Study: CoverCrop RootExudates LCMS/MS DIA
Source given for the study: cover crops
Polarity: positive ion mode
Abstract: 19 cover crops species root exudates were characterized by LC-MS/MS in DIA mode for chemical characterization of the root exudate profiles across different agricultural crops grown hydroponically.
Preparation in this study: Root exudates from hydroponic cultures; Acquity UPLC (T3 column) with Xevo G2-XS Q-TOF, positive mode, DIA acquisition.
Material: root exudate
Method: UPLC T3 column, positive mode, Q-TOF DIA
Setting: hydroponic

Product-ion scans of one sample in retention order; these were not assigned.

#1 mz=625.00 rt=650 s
105.0701;74%  133.0864;20%  177.1126;11%  256.2639;100%  257.2671;16%  368.4250;23%  379.1616;15%  385.1783;88%  386.1816;18%  438.1607;16%  467.3078;27%  467.8095;13%  517.3708;15%  619.3097;67%  620.3131;18%

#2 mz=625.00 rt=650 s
105.0702;99%  133.0865;24%  177.1120;13%  256.2639;100%  257.2671;17%  368.4253;60%  369.4287;15%  379.1620;13%  385.1786;82%  386.1818;16%  438.1609;14%  467.3079;22%  467.8101;12%  619.3099;52%  620.3134;14%

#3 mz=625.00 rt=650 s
105.0700;100%  133.0864;22%  177.1119;11%  256.2639;70%  257.2671;12%  368.4251;86%  369.4287;23%  385.1782;59%  386.1814;11%  438.1611;10%  467.3074;16%  619.3093;31%  622.3380;17%  622.8418;12%

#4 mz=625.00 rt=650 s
89.0599;9%  105.0702;100%  133.0863;18%  177.1120;10%  256.2639;40%  329.1899;9%  368.4252;95%  369.4284;25%  385.1785;40%  467.3079;11%  600.3253;9%  619.3102;15%  622.3395;25%  622.8411;17%

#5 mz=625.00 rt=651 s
105.0701;100%  106.0733;8%  133.0862;17%  177.1123;9%  256.2639;22%  329.1898;8%  368.4250;93%  369.4284;23%  385.1781;30%  467.3075;8%  600.3256;15%  600.8272;10%  619.3111;8%  622.3383;37%  622.8406;26%  623.3428;10%

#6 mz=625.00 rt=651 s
89.0597;7%  105.0700;100%  106.0731;7%  133.0861;16%  177.1120;9%  256.2635;10%  329.1894;7%  368.4248;78%  369.4283;20%  385.1778;23%  578.3127;8%  600.3250;24%  600.8273;16%  601.3291;7%  622.3383;50%  622.8403;38%  623.3422;14%

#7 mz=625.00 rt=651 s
89.0599;7%  105.0701;100%  106.0734;8%  133.0862;14%  177.1124;8%  329.1897;6%  368.4250;61%  369.4283;16%  385.1780;18%  578.3130;14%  578.8147;9%  600.3259;36%  600.8281;25%  601.3302;10%  622.3389;67%  622.8405;49%  623.3426;19%

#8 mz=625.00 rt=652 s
89.0600;6%  105.0701;100%  106.0734;8%  133.0862;13%  177.1122;7%  368.4249;46%  369.4285;12%  385.1780;14%  556.3000;7%  578.3129;21%  578.8152;15%  600.3257;48%  600.8279;35%  601.3301;13%  622.3389;80%  622.8409;58%  623.3428;22%

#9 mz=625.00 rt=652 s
105.0701;100%  106.0733;8%  133.0861;13%  177.1120;7%  368.4247;35%  369.4282;9%  385.1781;11%  556.2993;12%  556.8013;8%  578.3126;32%  578.8141;22%  579.3156;8%  600.3255;62%  600.8271;44%  601.3296;17%  622.3384;87%  622.8402;64%  623.3425;25%

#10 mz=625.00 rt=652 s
105.0701;100%  106.0733;8%  133.0862;13%  368.4250;26%  385.1785;10%  556.2993;19%  556.8012;12%  578.3126;46%  578.8144;31%  579.3160;11%  600.3254;76%  600.8273;54%  601.3294;20%  622.3385;90%  622.8405;66%  623.3425;26%

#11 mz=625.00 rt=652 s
105.0702;100%  106.0736;8%  133.0862;13%  368.4249;20%  385.1783;9%  534.2869;9%  556.2996;29%  556.8016;18%  578.3127;58%  578.8145;40%  579.3166;15%  600.3258;82%  600.8279;60%  601.3295;22%  622.3389;85%  622.8405;62%  623.3427;24%

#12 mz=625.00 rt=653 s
105.0701;100%  133.0862;14%  368.4250;16%  534.2869;14%  534.7888;9%  556.2997;37%  556.8016;24%  578.3130;65%  578.8147;45%  579.3163;16%  600.3258;78%  600.8278;56%  601.3293;21%  622.3388;70%  622.8408;51%  623.3430;20%

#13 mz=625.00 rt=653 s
105.0701;100%  133.0861;15%  368.4251;13%  534.2869;21%  534.7888;13%  556.2999;47%  556.8012;31%  557.3027;11%  578.3129;69%  578.8146;49%  579.3162;18%  600.3255;73%  600.8275;51%  601.3292;19%  622.3388;60%  622.8405;44%  623.3426;16%

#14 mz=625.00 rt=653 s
105.0702;100%  133.0863;17%  368.4252;11%  534.2873;27%  534.7891;17%  556.2999;54%  556.8021;35%  557.3032;12%  578.3133;67%  578.8153;46%  579.3172;17%  600.3261;62%  600.8281;44%  601.3298;17%  622.3393;52%  622.8409;39%  623.3427;14%

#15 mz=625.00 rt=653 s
105.0701;100%  133.0860;18%  512.2734;11%  534.2863;33%  534.7883;20%  556.2994;54%  556.8011;36%  557.3022;12%  578.3124;60%  578.8145;41%  579.3160;15%  600.3257;55%  600.8275;39%  601.3291;15%  622.3383;51%  622.8404;37%  623.3426;14%

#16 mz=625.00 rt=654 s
105.0702;100%  133.0862;22%  177.1122;13%  512.2744;14%  534.2872;35%  534.7892;23%  556.3000;50%  556.8022;33%  578.3134;54%  578.8151;36%  579.3167;13%  600.3260;53%  600.8282;37%  601.3300;13%  622.3392;54%  622.8412;40%  623.3431;16%

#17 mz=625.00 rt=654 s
105.0702;100%  133.0862;25%  177.1124;16%  329.1899;13%  512.2737;17%  534.2867;34%  534.7889;21%  556.3001;45%  556.8018;30%  578.3130;49%  578.8148;34%  600.3260;56%  600.8280;39%  601.3302;14%  622.3392;59%  622.8409;43%  623.3430;16%

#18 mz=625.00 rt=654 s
105.0700;100%  133.0861;29%  177.1119;17%  329.1897;17%  512.2735;17%  534.2866;32%  534.7882;20%  556.2994;40%  556.8013;27%  578.3124;50%  578.8145;34%  600.3253;63%  600.8273;43%  601.3292;16%  622.3385;62%  622.8404;45%  623.3418;17%

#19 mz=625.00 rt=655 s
105.0702;100%  133.0862;34%  177.1122;21%  329.1901;19%  512.2740;17%  534.2870;29%  534.7892;18%  556.2999;42%  556.8019;28%  578.3132;58%  578.8152;40%  600.3264;69%  600.8283;49%  601.3299;18%  622.3392;61%  622.8408;43%  623.3430;17%

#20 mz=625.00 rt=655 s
105.0701;100%  133.0863;38%  177.1122;24%  329.1898;22%  477.2781;17%  534.2871;29%  534.7885;18%  556.3000;47%  556.8021;30%  578.3129;67%  578.8149;45%  600.3259;71%  600.8277;50%  601.3300;19%  622.3389;54%  622.8407;38%

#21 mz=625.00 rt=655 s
105.0702;100%  133.0862;45%  177.1122;27%  329.1900;25%  477.2786;20%  534.2875;32%  534.7885;20%  556.3002;56%  556.8019;37%  578.3129;72%  578.8148;49%  600.3261;66%  600.8280;46%  622.3389;42%  622.8404;30%

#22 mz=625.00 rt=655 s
105.0702;100%  133.0861;52%  177.1123;32%  329.1897;30%  477.2788;23%  534.2870;38%  534.7889;25%  556.2999;64%  556.8017;44%  578.3131;74%  578.8148;52%  600.3262;57%  600.8279;40%  622.3395;32%

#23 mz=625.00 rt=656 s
105.0702;100%  133.0861;56%  177.1122;36%  329.1898;32%  477.2790;24%  534.2869;49%  534.7887;30%  556.2996;72%  556.8014;46%  578.3130;69%  578.8147;48%  600.3259;46%  600.8278;30%

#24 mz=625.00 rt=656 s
105.0701;100%  133.0861;65%  177.1121;41%  329.1895;37%  477.2785;27%  512.2740;26%  534.2866;56%  534.7885;36%  556.2999;71%  556.8013;46%  578.3124;57%  578.8144;39%  600.3260;33%

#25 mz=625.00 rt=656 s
105.0701;100%  133.0861;73%  177.1121;45%  329.1898;42%  477.2782;30%  512.2737;32%  534.2871;64%  534.7882;39%  556.2998;67%  556.8013;42%  578.3131;46%  578.8153;32%

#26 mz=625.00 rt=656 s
89.0599;29%  105.0701;100%  133.0861;86%  177.1121;53%  329.1900;50%  443.3343;31%  477.2782;35%  512.2735;40%  534.2866;67%  534.7888;43%  556.2999;60%  556.8016;38%  578.3129;35%  605.3236;35%

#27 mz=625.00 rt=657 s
89.0599;32%  105.0701;96%  133.0862;100%  177.1122;60%  329.1898;56%  373.2162;31%  443.3340;39%  477.2784;39%  512.2733;44%  534.2863;63%  534.7878;38%  556.2996;47%  605.3234;42%

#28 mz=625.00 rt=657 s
89.0599;33%  105.0701;85%  133.0863;100%  177.1124;62%  329.1902;59%  373.2159;31%  385.1785;32%  443.3344;48%  477.2785;39%  487.3603;32%  512.2745;42%  534.2869;47%  605.3237;42%

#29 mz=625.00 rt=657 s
89.0597;31%  105.0700;71%  133.0861;100%  177.1122;61%  329.1897;59%  373.2160;31%  385.1784;34%  443.3342;48%  477.2782;40%  487.3603;34%  512.2742;31%  534.2864;30%  605.3234;38%

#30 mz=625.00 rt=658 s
89.0598;33%  105.0702;56%  133.0862;100%  177.1123;59%  329.1899;56%  373.2162;31%  385.1785;40%  443.3343;54%  477.2786;37%  485.1131;32%  487.3603;44%  507.2955;26%  531.3868;28%  605.3235;48%  611.3577;26%
